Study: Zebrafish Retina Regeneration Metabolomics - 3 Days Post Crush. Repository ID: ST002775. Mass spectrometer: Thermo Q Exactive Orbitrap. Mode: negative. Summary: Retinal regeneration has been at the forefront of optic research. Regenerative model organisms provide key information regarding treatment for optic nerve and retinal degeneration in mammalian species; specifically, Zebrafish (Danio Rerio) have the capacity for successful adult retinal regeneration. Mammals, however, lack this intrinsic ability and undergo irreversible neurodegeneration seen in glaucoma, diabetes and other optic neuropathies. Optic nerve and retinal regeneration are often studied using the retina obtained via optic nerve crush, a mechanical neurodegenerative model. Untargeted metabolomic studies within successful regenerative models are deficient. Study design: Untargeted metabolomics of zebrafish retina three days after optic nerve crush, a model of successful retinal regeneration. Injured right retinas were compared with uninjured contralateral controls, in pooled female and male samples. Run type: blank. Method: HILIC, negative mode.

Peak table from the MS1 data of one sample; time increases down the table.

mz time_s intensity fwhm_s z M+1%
101.023 241 2.5e5 42 - -
196.904 241 1.5e5 49 - -
171.832 241 1.3e5 66 - -
116.914 241 5.6e4 42 - -
238.916 241 4.5e4 32 - -
157.872 241 4.3e4 27 - -
197.958 241 3.7e4 23 - -
139.051 241 3.7e4 55 - -
312.909 241 3.4e4 25 - -
325.820 241 3.2e4 6 - -
292.881 242 7.7e4 34 - -
394.868 242 6.4e4 43 - -
341.797 242 3.6e4 22 - -
150.041 244 2.3e5 4 - -
258.922 244 6.7e4 38 - -
117.931 244 6.4e4 8 - -
314.897 244 5.2e4 52 - -
158.910 244 4.9e4 19 - -
237.953 244 4.3e4 43 - -
272.940 244 4.1e4 9 - -
237.975 244 3.3e4 17 - -
138.987 245 1.4e5 52 - -
322.023 245 1.2e5 16 - -
270.943 245 1.2e5 13 - -
213.926 245 1.2e5 36 - -
276.932 245 6.9e4 47 - -
157.944 245 6.2e4 39 - -
403.982 245 6.0e4 13 - -
312.014 245 5.3e4 23 - -
194.901 245 4.6e4 6 - -
174.827 245 3.9e4 24 - -
130.095 245 3.5e4 118 - -
135.018 245 3.3e4 22 - -
346.067 246 9.7e4 13 - -
317.831 246 5.8e4 43 - -
267.074 246 5.3e4 16 - -
212.928 247 4.3e4 7 - -
200.119 247 3.7e4 30 - -
161.842 247 3.4e4 18 - -
178.815 247 3.3e4 12 - -
